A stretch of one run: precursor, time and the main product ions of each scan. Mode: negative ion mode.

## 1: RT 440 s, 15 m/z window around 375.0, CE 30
|| Peak m/z || rel. int. ||
|| 57.033 || 70 ||
|| 59.012 || 45 ||
|| 83.049 || 54 ||
|| 87.007 || 59 ||
|| 97.065 || 44 ||
|| 102.955 || 100 ||
|| 112.985 || 72 ||
|| 146.960 || 49 ||
|| 210.071 || 76 ||
|| 311.168 || 79 ||

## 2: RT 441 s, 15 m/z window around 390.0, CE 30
|| Peak m/z || rel. int. ||
|| 57.033 || 56 ||
|| 59.012 || 26 ||
|| 73.028 || 21 ||
|| 83.049 || 52 ||
|| 87.007 || 58 ||
|| 97.065 || 34 ||
|| 112.984 || 100 ||
|| 113.060 || 22 ||
|| 255.233 || 34 ||
|| 325.183 || 46 ||

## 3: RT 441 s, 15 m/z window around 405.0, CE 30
|| Peak m/z || rel. int. ||
|| 57.033 || 100 ||
|| 59.012 || 62 ||
|| 87.007 || 75 ||
|| 92.927 || 34 ||
|| 95.049 || 37 ||
|| 97.065 || 50 ||
|| 102.956 || 40 ||
|| 112.984 || 30 ||
|| 283.265 || 33 ||
|| 339.200 || 39 ||

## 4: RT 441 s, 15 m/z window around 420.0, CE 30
|| Peak m/z || rel. int. ||
|| 57.033 || 37 ||
|| 87.007 || 35 ||
|| 97.065 || 32 ||
|| 99.924 || 32 ||
|| 102.956 || 29 ||
|| 108.995 || 39 ||
|| 112.984 || 100 ||
|| 283.265 || 60 ||
|| 387.274 || 44 ||
|| 419.301 || 60 ||

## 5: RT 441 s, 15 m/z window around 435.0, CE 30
|| Peak m/z || rel. int. ||
|| 57.033 || 65 ||
|| 59.012 || 41 ||
|| 83.049 || 24 ||
|| 87.007 || 43 ||
|| 92.927 || 37 ||
|| 95.049 || 22 ||
|| 97.064 || 34 ||
|| 99.044 || 26 ||
|| 102.956 || 89 ||
|| 112.984 || 100 ||

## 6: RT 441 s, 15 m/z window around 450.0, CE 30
|| Peak m/z || rel. int. ||
|| 57.033 || 27 ||
|| 59.012 || 13 ||
|| 61.987 || 14 ||
|| 87.007 || 37 ||
|| 97.064 || 13 ||
|| 102.955 || 16 ||
|| 104.952 || 14 ||
|| 112.984 || 100 ||
|| 115.919 || 11 ||
|| 194.980 || 11 ||

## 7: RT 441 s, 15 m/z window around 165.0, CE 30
|| Peak m/z || rel. int. ||
|| 68.994 || 100 ||

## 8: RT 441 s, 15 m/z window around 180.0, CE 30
|| Peak m/z || rel. int. ||
|| 76.969 || 28 ||
|| 87.007 || 28 ||
|| 94.979 || 35 ||
|| 108.995 || 73 ||
|| 112.984 || 83 ||
|| 118.965 || 48 ||
|| 146.960 || 100 ||
|| 154.946 || 64 ||
|| 168.962 || 71 ||
|| 177.018 || 35 ||

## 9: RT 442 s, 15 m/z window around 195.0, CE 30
|| Peak m/z || rel. int. ||
|| 57.033 || 14 ||
|| 61.987 || 13 ||
|| 87.007 || 13 ||
|| 115.919 || 40 ||
|| 129.054 || 15 ||
|| 154.946 || 27 ||
|| 155.107 || 15 ||
|| 168.962 || 100 ||
|| 169.962 || 13 ||
|| 182.977 || 23 ||

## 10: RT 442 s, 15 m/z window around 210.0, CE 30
|| Peak m/z || rel. int. ||
|| 57.033 || 19 ||
|| 144.008 || 54 ||
|| 168.962 || 62 ||
|| 178.910 || 20 ||
|| 182.978 || 100 ||
|| 196.994 || 13 ||
|| 197.991 || 63 ||
|| 204.029 || 18 ||
|| 207.010 || 17 ||
|| 207.138 || 12 ||

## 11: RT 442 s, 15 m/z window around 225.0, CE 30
|| Peak m/z || rel. int. ||
|| 57.033 || 15 ||
|| 92.927 || 19 ||
|| 94.924 || 18 ||
|| 97.064 || 14 ||
|| 102.955 || 16 ||
|| 130.982 || 19 ||
|| 152.967 || 21 ||
|| 166.983 || 19 ||
|| 194.982 || 15 ||
|| 196.993 || 100 ||

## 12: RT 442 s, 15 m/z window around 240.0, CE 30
|| Peak m/z || rel. int. ||
|| 57.033 || 35 ||
|| 59.013 || 34 ||
|| 87.007 || 100 ||
|| 97.065 || 26 ||
|| 102.955 || 93 ||
|| 104.952 || 34 ||
|| 112.984 || 39 ||
|| 146.960 || 47 ||
|| 174.955 || 28 ||
|| 239.068 || 33 ||

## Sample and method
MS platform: Thermo Q Exactive Orbitrap
Method: negative ion mode, C18 reversed phase
Run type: standard
Material: small molecule standard mixes
This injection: pulldowngroup: standards; sample source: standards (STD); chromatography: Reversed phase; Thermo Hypersil GOLD aQ C18 (100 x 2.1mm,1.9um)
Data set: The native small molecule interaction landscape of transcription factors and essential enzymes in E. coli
